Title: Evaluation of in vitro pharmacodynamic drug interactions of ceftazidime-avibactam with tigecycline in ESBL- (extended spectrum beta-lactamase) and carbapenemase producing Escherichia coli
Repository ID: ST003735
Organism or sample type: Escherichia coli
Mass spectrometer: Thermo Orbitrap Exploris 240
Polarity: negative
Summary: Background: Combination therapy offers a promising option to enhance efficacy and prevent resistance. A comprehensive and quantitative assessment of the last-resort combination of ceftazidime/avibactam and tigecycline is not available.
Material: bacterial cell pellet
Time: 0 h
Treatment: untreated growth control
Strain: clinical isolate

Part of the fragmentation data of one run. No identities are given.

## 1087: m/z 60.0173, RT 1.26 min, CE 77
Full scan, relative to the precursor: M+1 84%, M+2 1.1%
{59.9855, 1} {60.0173, 100}

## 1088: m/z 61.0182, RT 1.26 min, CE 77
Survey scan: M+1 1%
{60.9932, 1} {61.0182, 100}

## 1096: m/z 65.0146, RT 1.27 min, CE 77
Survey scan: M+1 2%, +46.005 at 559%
{45.9158, 1} {65.0146, 100}

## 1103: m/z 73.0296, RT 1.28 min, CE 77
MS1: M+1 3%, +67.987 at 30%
{72.9933, 1} {73.0296, 100}

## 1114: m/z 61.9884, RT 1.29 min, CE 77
{45.9935, 7} {61.9885, 100}

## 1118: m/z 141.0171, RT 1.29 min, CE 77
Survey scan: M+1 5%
{59.0139, 100}

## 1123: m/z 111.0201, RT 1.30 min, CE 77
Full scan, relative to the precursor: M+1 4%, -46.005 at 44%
{41.9986, 100} {111.0202, 93}

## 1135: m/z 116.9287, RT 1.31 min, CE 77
{99.9260, 37} {116.9287, 100}

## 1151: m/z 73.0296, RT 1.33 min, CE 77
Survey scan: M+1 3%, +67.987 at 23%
{48.0767, 1} {73.0296, 100}

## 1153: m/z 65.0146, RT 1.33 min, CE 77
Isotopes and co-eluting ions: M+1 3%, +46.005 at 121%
{43.0472, 1} {65.0146, 100}

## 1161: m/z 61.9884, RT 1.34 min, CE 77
{45.9935, 8} {61.9885, 100}

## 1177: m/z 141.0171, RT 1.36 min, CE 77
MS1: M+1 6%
{59.0139, 100}

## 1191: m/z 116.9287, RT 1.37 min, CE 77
{90.0100, 3} {99.9260, 36} {116.9287, 100}

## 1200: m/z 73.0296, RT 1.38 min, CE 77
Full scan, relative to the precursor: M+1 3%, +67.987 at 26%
{48.0391, 1} {73.0296, 100}

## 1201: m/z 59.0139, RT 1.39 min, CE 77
{49.6680, 29} {59.0140, 100}

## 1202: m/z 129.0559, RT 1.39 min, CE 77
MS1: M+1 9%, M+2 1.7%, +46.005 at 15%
{128.8242, 6} {129.0455, 10} {129.0562, 42} {129.0924, 100}

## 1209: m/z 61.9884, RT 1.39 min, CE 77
{45.9935, 8} {61.9885, 100}

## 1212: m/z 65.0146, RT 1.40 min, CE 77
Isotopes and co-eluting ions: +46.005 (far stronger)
{64.0068, 4} {65.0146, 100}

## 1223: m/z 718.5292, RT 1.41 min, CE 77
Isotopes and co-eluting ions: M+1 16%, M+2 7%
{78.9591, 63} {140.0122, 9} {152.9957, 14} {196.0381, 5} {253.2175, 100} {254.2209, 55} {255.2330, 56} {256.2368, 34} {257.2393, 11} {281.2485, 70} {282.2521, 81} {283.2571, 49}

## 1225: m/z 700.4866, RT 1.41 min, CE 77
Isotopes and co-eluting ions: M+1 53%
{78.9590, 30} {140.0127, 5} {152.9962, 15} {253.2173, 100} {255.2331, 21} {267.2331, 71} {281.2489, 51} {282.2520, 8}

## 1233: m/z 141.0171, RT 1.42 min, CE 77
{59.0139, 100}

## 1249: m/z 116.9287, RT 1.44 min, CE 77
{90.0100, 3} {99.9259, 34} {116.9287, 100}

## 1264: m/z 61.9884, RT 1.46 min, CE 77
{45.9935, 7} {61.9885, 100}

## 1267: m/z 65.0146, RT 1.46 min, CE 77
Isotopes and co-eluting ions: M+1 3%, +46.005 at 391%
{64.0068, 2} {65.0146, 100}

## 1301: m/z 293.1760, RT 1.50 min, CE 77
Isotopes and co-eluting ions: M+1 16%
{71.0139, 6} {192.1158, 5} {220.1470, 51} {221.1549, 100} {236.1057, 67} {293.1794, 5}

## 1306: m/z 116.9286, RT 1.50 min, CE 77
{73.0297, 2} {90.0100, 3} {99.9259, 35} {116.9287, 100}

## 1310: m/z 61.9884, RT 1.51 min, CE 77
{45.9935, 7} {61.9885, 100}

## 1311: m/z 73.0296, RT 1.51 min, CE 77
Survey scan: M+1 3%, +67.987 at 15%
{72.9932, 2} {73.0296, 100}

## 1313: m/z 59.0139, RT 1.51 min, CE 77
{58.1290, 44} {59.0139, 100}

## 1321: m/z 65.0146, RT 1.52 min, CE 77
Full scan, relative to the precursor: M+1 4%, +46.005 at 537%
{64.0068, 3} {65.0147, 100}

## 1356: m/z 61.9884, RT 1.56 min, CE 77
{45.9935, 7} {61.9885, 100}

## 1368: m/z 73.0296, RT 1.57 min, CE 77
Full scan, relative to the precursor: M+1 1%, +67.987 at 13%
{72.9931, 2} {73.0296, 100}

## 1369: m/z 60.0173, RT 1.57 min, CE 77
{59.9855, 2} {60.0173, 100}

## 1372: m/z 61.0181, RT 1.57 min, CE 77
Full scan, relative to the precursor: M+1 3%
{51.9491, 1} {61.0182, 100}

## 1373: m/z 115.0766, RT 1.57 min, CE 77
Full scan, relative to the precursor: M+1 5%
{97.9315, 2} {115.0767, 100}

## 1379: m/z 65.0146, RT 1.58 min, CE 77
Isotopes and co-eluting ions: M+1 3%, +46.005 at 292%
{64.0068, 3} {65.0146, 100}

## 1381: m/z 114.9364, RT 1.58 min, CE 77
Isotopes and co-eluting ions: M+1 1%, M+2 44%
{114.9091, 1} {114.9148, 1} {114.9365, 100} {114.9578, 1} {114.9704, 1} {115.0767, 30}

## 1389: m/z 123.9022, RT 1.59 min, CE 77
{41.0145, 2} {41.0401, 1} {41.9986, 1} {45.9239, 1} {82.0301, 1} {82.0412, 3} {123.9023, 100}

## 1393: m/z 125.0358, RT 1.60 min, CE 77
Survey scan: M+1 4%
{41.9986, 100} {125.0359, 64}

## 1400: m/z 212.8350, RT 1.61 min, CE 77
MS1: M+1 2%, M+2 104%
{114.9365, 100} {123.9023, 34} {212.8348, 11}

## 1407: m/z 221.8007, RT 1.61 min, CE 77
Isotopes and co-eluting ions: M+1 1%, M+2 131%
{123.9023, 100} {221.8009, 12}

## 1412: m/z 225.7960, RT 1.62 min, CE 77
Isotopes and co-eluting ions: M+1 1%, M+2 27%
{123.9023, 27} {125.9000, 100} {127.8977, 24} {225.7959, 15}

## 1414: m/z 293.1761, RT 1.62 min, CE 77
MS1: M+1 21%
{71.0139, 7} {192.1162, 9} {220.1472, 55} {221.1551, 100} {236.1058, 59}

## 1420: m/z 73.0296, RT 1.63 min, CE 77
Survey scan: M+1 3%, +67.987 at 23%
{73.0296, 100}

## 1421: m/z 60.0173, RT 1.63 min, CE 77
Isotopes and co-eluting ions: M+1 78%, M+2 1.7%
{59.0139, 1} {59.9856, 1} {60.0173, 100}

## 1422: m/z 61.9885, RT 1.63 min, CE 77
{45.9935, 8} {61.9885, 100}

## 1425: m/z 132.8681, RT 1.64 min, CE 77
{65.0143, 2} {92.2874, 1} {127.5262, 1} {132.8681, 100}

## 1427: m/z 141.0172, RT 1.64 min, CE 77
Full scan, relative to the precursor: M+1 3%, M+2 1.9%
{59.0139, 100}

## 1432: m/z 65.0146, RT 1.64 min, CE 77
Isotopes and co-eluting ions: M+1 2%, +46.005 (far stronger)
{64.0069, 2} {65.0146, 100}

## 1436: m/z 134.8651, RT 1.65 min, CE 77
{93.9184, 1} {99.9260, 7} {134.8657, 100}

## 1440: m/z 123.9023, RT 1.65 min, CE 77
{41.0145, 2} {82.0303, 2} {82.0410, 3} {123.9023, 100}

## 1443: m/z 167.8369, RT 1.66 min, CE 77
{74.5645, 4} {132.8680, 100} {157.4691, 5} {167.8367, 13}

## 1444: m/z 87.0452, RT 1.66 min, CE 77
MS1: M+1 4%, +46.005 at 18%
{87.0452, 100}

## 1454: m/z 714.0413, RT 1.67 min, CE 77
{78.9592, 21} {140.0119, 7} {253.2175, 100} {281.2488, 56} {449.0195, 5} {714.0417, 4}

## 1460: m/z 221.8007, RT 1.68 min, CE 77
{123.9023, 100} {221.8008, 12}

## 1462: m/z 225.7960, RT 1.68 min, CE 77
{123.9024, 27} {125.9001, 100} {127.8975, 20} {201.1903, 5} {225.7959, 21}

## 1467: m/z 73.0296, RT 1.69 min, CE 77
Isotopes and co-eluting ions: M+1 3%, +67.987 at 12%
{73.0296, 100}

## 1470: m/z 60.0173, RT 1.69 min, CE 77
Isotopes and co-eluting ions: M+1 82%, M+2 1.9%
{59.0140, 1} {60.0173, 100}

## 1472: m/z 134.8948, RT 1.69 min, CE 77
{77.1079, 2} {99.9259, 15} {112.8667, 2} {134.8947, 100}

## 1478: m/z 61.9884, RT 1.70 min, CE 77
{45.9935, 8} {61.9885, 100}
